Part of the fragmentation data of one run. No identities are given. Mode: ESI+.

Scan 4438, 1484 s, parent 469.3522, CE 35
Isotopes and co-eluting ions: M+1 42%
```
282.0943: 21%
283.1923: 12%
307.2128: 9%
323.2067: 10%
330.9996: 19%
339.9698: 49%
361.3654: 12%
377.1346: 15%
379.0068: 16%
390.9004: 29%
405.3215: 36%
413.0979: 22%
422.9226: 44%
436.9070: 21%
437.6927: 9%
450.8767: 52%
453.1012: 42%
460.1991: 100%
```

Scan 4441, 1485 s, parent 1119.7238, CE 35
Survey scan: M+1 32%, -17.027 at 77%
```
431.0487: 27%
778.2095: 26%
821.8158: 33%
930.0912: 100%
994.5026: 91%
1069.0145: 96%
1075.6915: 33%
1087.6399: 38%
```

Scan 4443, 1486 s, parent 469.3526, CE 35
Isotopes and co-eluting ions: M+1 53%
```
289.3598: 30%
303.2944: 26%
306.0367: 17%
315.2163: 16%
340.0978: 77%
344.3289: 34%
349.0166: 18%
357.1855: 17%
398.0132: 21%
420.3592: 13%
423.1883: 19%
424.0360: 36%
425.3531: 24%
451.0686: 100%
452.2281: 11%
453.2711: 28%
455.0110: 15%
460.0949: 67%
```

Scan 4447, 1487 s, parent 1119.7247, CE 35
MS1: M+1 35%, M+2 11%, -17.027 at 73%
```
666.3605: 30%
777.5974: 25%
907.3362: 39%
909.9884: 30%
922.7042: 11%
944.0802: 100%
962.6927: 71%
1025.4272: 64%
1053.3301: 29%
1075.5737: 21%
```

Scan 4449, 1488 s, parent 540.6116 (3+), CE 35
```
335.1902: 4%
404.7060: 12%
456.4447: 5%
474.7840: 4%
482.0609: 4%
483.1202: 7%
485.7866: 8%
491.2403: 7%
497.8588: 10%
509.7808: 19%
525.2289: 14%
525.9532: 5%
583.1911: 4%
610.4514: 7%
679.9980: 23%
736.3821: 100%
737.0206: 78%
1221.7598: 6%
```

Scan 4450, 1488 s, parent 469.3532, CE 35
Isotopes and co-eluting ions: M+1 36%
```
211.1636: 20%
216.9153: 22%
307.1786: 47%
340.0154: 100%
352.1680: 28%
357.1682: 52%
361.1237: 22%
377.4239: 48%
394.0374: 19%
412.9990: 46%
414.0095: 19%
423.0144: 26%
433.1504: 66%
434.3300: 88%
451.2520: 77%
451.9694: 37%
452.9756: 32%
460.4510: 22%
```

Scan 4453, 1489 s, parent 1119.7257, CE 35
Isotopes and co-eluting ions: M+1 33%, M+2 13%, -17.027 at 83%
```
729.2055: 68%
862.8462: 100%
894.3746: 37%
1030.0442: 23%
1099.3080: 55%
```

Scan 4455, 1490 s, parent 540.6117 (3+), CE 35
```
257.2404: 19%
366.2654: 18%
374.1693: 23%
378.4343: 42%
380.9588: 22%
408.3325: 14%
465.4503: 45%
467.1707: 15%
471.4954: 15%
472.1633: 21%
482.9026: 55%
485.4870: 25%
522.7535: 83%
529.6183: 70%
530.9407: 84%
687.0891: 31%
736.3881: 100%
807.4531: 13%
```

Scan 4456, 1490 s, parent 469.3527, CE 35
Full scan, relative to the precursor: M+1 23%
```
164.9794: 11%
233.2325: 14%
337.1848: 11%
340.0620: 87%
351.8071: 24%
354.2878: 25%
379.2477: 46%
383.8993: 38%
399.1428: 34%
404.7198: 43%
412.3369: 42%
424.4502: 21%
425.2646: 20%
430.6679: 18%
451.1487: 100%
453.0508: 23%
453.8152: 27%
459.4498: 34%
```

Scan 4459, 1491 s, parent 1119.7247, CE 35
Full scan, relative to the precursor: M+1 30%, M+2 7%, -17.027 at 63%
```
463.3589: 51%
507.2114: 19%
794.4313: 44%
809.9299: 13%
867.5604: 71%
877.4296: 47%
939.4972: 10%
961.4967: 30%
1059.5869: 20%
1101.2168: 100%
```

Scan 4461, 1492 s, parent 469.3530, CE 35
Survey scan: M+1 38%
```
296.2272: 24%
337.1627: 43%
339.6739: 43%
340.3508: 39%
359.0888: 41%
381.3499: 29%
385.3010: 31%
389.0526: 51%
390.8254: 48%
394.7710: 38%
396.1261: 52%
413.2354: 38%
423.2101: 36%
437.1598: 74%
443.9201: 24%
448.6606: 69%
451.0345: 63%
452.1818: 100%
```

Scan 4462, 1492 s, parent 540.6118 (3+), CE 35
```
310.1293: 20%
366.3162: 53%
368.2988: 51%
375.0610: 17%
424.2148: 23%
425.8531: 89%
479.6464: 16%
480.4620: 19%
483.7142: 61%
497.1201: 42%
499.5414: 19%
512.2932: 38%
514.6124: 63%
522.3608: 100%
523.0493: 31%
680.0353: 46%
902.9468: 74%
1066.7419: 17%
```

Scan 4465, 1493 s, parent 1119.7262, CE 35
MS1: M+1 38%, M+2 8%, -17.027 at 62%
```
368.0989: 24%
380.3268: 100%
554.3376: 23%
639.5287: 95%
663.1580: 19%
895.0485: 65%
1012.4275: 21%
1082.7277: 48%
```

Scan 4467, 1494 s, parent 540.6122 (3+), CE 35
```
219.2590: 18%
322.3708: 25%
371.1170: 18%
376.7468: 19%
379.1959: 31%
398.2663: 38%
413.8695: 87%
421.5973: 17%
474.0721: 24%
477.4324: 44%
487.0117: 25%
491.3801: 41%
499.9377: 27%
506.1589: 31%
508.6848: 60%
522.7590: 85%
566.5276: 55%
736.6473: 100%
```

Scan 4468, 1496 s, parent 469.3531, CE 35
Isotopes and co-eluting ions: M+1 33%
```
220.2672: 14%
333.2562: 11%
340.2266: 95%
363.0255: 16%
371.0258: 50%
381.1250: 14%
388.1195: 21%
395.2927: 20%
396.8105: 13%
407.3366: 13%
410.0085: 14%
433.1447: 60%
443.6714: 13%
445.6812: 19%
451.0160: 100%
451.8852: 20%
452.5004: 17%
454.0223: 17%
```

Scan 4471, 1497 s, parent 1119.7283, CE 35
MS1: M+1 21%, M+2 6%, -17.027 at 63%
```
609.1139: 6%
736.1900: 5%
802.3518: 26%
895.3998: 6%
908.4146: 8%
1061.5535: 10%
1072.8716: 100%
1075.7869: 56%
1093.1229: 42%
1101.6409: 48%
```

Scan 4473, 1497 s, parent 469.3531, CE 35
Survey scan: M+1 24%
```
284.7371: 61%
293.3322: 52%
340.0317: 91%
370.0284: 51%
377.0277: 34%
381.1372: 30%
390.1183: 59%
409.9189: 45%
413.1997: 36%
420.3812: 97%
423.1041: 29%
425.3532: 53%
438.9672: 43%
450.5409: 42%
451.2247: 100%
452.2744: 81%
453.3168: 56%
454.9888: 30%
```

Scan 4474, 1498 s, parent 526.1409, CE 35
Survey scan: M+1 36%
```
160.0790: 100%
308.1833: 3%
379.0887: 4%
```

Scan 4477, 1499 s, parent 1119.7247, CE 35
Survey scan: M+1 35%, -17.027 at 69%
```
642.2506: 28%
895.0880: 38%
957.4669: 21%
1075.2972: 48%
1077.0906: 100%
1086.0621: 38%
```

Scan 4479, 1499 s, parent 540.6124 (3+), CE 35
```
189.4292: 5%
207.3206: 8%
334.8470: 15%
376.3469: 11%
395.1743: 11%
412.0681: 13%
481.9518: 15%
487.2452: 5%
522.5732: 12%
523.1779: 13%
525.0186: 14%
529.4290: 14%
534.1221: 11%
626.6646: 9%
736.2183: 100%
736.9836: 24%
761.2598: 7%
868.7701: 5%
```

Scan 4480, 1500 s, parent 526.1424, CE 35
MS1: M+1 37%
```
160.1232: 100%
366.9614: 4%
396.8846: 3%
494.8282: 7%
```

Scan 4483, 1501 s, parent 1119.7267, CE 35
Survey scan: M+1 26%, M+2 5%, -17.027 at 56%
```
438.4778: 84%
583.4585: 27%
637.3011: 34%
755.7346: 66%
805.2982: 39%
844.8468: 100%
859.7324: 13%
875.4464: 34%
910.8270: 50%
1047.7103: 30%
1074.3291: 33%
1101.4905: 27%
```

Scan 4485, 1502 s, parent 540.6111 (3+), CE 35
```
240.0084: 12%
253.1292: 17%
348.1385: 11%
378.9459: 55%
409.1443: 12%
411.2395: 17%
419.1028: 15%
472.1445: 96%
476.2268: 51%
479.1298: 20%
495.2393: 42%
505.8596: 100%
523.0125: 53%
525.3105: 28%
525.9940: 23%
718.5803: 57%
736.4028: 72%
994.7893: 48%
```

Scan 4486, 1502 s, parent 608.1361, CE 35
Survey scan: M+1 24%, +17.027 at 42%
```
363.2907: 8%
395.2104: 100%
396.2038: 19%
```

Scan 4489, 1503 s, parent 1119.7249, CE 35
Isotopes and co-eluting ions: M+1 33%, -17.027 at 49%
```
621.9768: 6%
816.1986: 56%
1018.7861: 100%
1024.3564: 21%
1101.4607: 32%
```

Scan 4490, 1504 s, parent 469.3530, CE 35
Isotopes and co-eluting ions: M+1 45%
```
302.3175: 16%
321.9899: 20%
340.1209: 28%
358.3192: 16%
366.9031: 24%
370.1985: 15%
379.8116: 14%
389.4720: 38%
390.2257: 12%
411.3643: 24%
417.3018: 15%
423.0286: 14%
424.5226: 38%
428.3328: 12%
433.1582: 46%
442.9433: 24%
451.2758: 100%
452.2203: 39%
```

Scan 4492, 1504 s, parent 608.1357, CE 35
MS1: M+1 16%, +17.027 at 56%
```
363.1362: 9%
395.2383: 100%
396.3044: 30%
```

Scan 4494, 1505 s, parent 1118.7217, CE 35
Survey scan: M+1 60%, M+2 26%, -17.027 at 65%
```
682.0613: 67%
724.1811: 18%
776.5241: 55%
873.2473: 15%
892.2549: 15%
1068.9995: 100%
1100.9744: 51%
```

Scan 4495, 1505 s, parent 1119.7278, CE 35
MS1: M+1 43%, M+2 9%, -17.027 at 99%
```
513.3068: 33%
921.2365: 87%
1089.6504: 100%
1091.7202: 44%
1102.0580: 15%
```

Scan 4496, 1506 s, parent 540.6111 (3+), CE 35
```
282.6764: 12%
337.2717: 17%
379.3000: 30%
405.4084: 19%
441.7994: 17%
460.9237: 14%
489.3146: 12%
505.0469: 12%
509.9601: 31%
522.4647: 18%
525.8963: 39%
528.7031: 22%
582.6453: 20%
609.1923: 12%
680.5204: 14%
736.5905: 100%
737.4023: 15%
915.5272: 19%
```

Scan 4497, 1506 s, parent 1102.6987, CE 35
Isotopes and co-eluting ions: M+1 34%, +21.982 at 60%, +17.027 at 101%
```
339.1415: 6%
485.2175: 21%
486.2007: 16%
504.2787: 4%
607.2896: 12%
608.3413: 5%
647.2691: 29%
648.3734: 15%
665.2438: 100%
666.3029: 40%
891.3873: 9%
892.2841: 8%
970.5391: 4%
988.5282: 4%
1043.3848: 11%
1044.4285: 11%
1083.6262: 23%
1084.5682: 26%
```

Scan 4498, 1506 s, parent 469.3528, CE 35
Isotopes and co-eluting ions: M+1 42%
```
193.1457: 13%
197.2219: 19%
259.1022: 11%
260.0186: 16%
282.0011: 10%
306.2051: 21%
340.1436: 59%
404.4095: 10%
407.4491: 11%
413.3061: 9%
423.0600: 31%
437.7474: 21%
441.0449: 10%
451.2660: 100%
452.3343: 13%
454.0157: 12%
459.7496: 9%
461.0007: 27%
```

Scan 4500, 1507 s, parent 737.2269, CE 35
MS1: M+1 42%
```
207.1662: 15%
351.1256: 14%
369.0570: 100%
```

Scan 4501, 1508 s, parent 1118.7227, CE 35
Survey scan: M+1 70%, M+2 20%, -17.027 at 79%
```
504.1632: 19%
794.2956: 13%
940.7877: 55%
1049.2725: 100%
```

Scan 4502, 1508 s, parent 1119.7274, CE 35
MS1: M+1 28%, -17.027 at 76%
```
455.7352: 64%
626.4425: 32%
728.2267: 12%
810.9539: 34%
827.9489: 18%
923.5460: 24%
958.4338: 37%
1088.0238: 100%
```

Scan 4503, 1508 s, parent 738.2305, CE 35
```
207.1125: 16%
208.1389: 17%
351.0640: 13%
352.0692: 8%
369.0237: 100%
370.0347: 90%
702.0898: 4%
720.4601: 6%
```

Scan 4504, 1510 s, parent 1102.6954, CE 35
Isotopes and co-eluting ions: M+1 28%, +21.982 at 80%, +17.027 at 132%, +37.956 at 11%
```
339.2474: 9%
485.2966: 23%
486.2676: 18%
487.2680: 5%
504.2596: 6%
607.3389: 8%
647.2944: 33%
648.4181: 18%
665.3334: 100%
666.3029: 59%
891.3130: 7%
892.3301: 11%
893.4255: 5%
971.4376: 6%
1043.4375: 15%
1044.4341: 15%
1083.5787: 19%
1084.6526: 34%
```

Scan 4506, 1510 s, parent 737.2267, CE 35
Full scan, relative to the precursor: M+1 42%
```
207.1305: 14%
351.1122: 12%
369.0492: 100%
```

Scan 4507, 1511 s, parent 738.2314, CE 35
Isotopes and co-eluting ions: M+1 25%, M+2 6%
```
207.1706: 17%
208.2281: 12%
352.0817: 6%
369.0172: 100%
370.0986: 75%
546.3287: 4%
```

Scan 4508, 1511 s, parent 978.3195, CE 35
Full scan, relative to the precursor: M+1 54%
```
369.1100: 12%
566.2980: 53%
656.2955: 45%
659.7043: 36%
673.0285: 23%
689.9323: 36%
718.7098: 22%
733.9136: 43%
798.2404: 40%
813.3104: 39%
815.3088: 92%
941.6260: 100%
959.3837: 52%
960.3112: 9%
```

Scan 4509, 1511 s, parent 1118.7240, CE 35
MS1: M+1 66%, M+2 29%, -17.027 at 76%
```
575.2768: 42%
907.4819: 100%
1068.4814: 24%
```

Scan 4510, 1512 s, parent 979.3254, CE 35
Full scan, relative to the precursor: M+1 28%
```
369.3484: 16%
407.1851: 23%
438.3102: 32%
549.2352: 18%
578.4656: 24%
716.4710: 73%
763.3422: 81%
799.2488: 31%
817.2609: 87%
845.1627: 19%
850.4376: 100%
866.5720: 21%
917.8284: 66%
942.4247: 57%
957.7160: 23%
961.3767: 77%
```

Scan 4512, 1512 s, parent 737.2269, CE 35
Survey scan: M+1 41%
```
207.1510: 13%
351.1126: 15%
369.0318: 100%
```

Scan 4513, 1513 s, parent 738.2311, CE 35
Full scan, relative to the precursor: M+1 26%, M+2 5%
```
207.1341: 9%
208.1533: 4%
351.0583: 8%
352.1295: 8%
369.0425: 100%
370.0373: 69%
```

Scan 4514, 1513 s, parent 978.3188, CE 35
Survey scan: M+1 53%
```
432.1633: 17%
446.3816: 9%
574.2297: 12%
779.3234: 8%
814.0529: 43%
816.3888: 31%
819.4061: 27%
838.3155: 100%
959.3568: 23%
960.0917: 46%
```

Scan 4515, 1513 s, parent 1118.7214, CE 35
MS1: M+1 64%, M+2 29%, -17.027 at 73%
```
569.5127: 100%
666.2747: 36%
821.4132: 47%
893.9253: 92%
```

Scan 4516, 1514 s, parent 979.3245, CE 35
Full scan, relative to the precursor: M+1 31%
```
359.2134: 100%
369.3072: 20%
454.0545: 39%
463.5070: 20%
653.1464: 61%
687.5134: 22%
726.1922: 63%
730.3521: 19%
866.5582: 16%
880.3707: 89%
898.6894: 21%
961.7438: 36%
```

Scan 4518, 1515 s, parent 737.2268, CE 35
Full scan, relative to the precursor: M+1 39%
```
207.1580: 13%
351.0916: 15%
369.0771: 100%
```

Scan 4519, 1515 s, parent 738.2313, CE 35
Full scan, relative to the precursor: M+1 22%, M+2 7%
```
207.0868: 15%
208.1746: 8%
351.0803: 13%
352.0995: 19%
369.0940: 100%
370.1516: 77%
```

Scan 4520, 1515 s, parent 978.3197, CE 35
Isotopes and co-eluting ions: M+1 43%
```
341.0012: 16%
418.1160: 6%
511.1211: 53%
522.1523: 41%
528.5333: 26%
626.2388: 39%
637.7540: 33%
718.2818: 17%
727.5076: 50%
734.3510: 36%
736.2588: 31%
780.2781: 86%
792.3661: 18%
815.4982: 100%
837.5244: 64%
860.3881: 26%
917.3744: 61%
959.3505: 38%
```

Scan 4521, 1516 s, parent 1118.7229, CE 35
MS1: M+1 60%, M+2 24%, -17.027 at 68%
```
668.5448: 63%
821.5574: 90%
1104.8447: 100%
```

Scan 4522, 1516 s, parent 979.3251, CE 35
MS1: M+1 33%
```
350.9431: 4%
434.2856: 6%
540.5931: 5%
639.5016: 14%
670.6472: 6%
672.2637: 8%
706.6733: 4%
737.2390: 4%
738.0342: 10%
747.3589: 6%
761.1030: 11%
805.1248: 9%
810.6569: 12%
842.8406: 8%
942.3069: 6%
956.5727: 100%
```

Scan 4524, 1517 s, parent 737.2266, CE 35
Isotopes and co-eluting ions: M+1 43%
```
207.1863: 13%
351.1410: 12%
369.0372: 100%
```

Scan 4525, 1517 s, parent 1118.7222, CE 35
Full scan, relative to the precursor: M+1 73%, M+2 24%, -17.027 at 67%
```
507.1451: 100%
608.3052: 32%
900.4565: 63%
1008.7922: 29%
1100.1675: 39%
```

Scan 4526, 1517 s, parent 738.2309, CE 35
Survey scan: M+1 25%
```
207.2184: 16%
208.1060: 13%
351.0797: 13%
352.0710: 12%
369.0804: 100%
370.1193: 88%
512.2295: 3%
575.9821: 5%
681.0044: 4%
681.6627: 8%
720.6937: 5%
723.9868: 3%
```

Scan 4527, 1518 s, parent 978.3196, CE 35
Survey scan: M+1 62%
```
600.9756: 25%
637.2988: 13%
710.8312: 11%
730.4348: 60%
771.2836: 63%
777.1642: 22%
780.4940: 12%
782.8527: 100%
798.2147: 58%
814.9167: 32%
821.8240: 63%
831.9626: 35%
849.1592: 55%
927.3990: 14%
941.5764: 65%
959.2906: 70%
960.4910: 47%
```

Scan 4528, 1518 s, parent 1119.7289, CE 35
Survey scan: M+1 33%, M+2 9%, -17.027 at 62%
```
432.0878: 21%
810.2495: 11%
810.9893: 100%
822.4131: 91%
895.0869: 37%
911.5374: 56%
1083.5670: 84%
1087.6952: 8%
```

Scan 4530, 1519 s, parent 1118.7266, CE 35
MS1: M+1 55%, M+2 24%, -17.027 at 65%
```
679.1435: 20%
765.2093: 73%
1005.9761: 36%
1009.1478: 66%
1054.5767: 100%
```

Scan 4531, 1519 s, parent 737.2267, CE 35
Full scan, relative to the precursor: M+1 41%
```
207.1703: 16%
351.1219: 17%
369.0725: 100%
```

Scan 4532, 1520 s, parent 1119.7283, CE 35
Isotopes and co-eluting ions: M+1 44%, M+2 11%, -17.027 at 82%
```
412.5059: 53%
775.2014: 30%
776.9167: 12%
871.6044: 55%
894.2269: 98%
932.3188: 100%
962.8765: 21%
1084.6704: 9%
```

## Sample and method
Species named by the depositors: Brassica oleracea var. capitata
MS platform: LTQ-FT (Thermo Fisher Scientific)
Run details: cultivar: Teruyoshi; organism: Brassica oleracea var. capitata; tissue: leaf
Study: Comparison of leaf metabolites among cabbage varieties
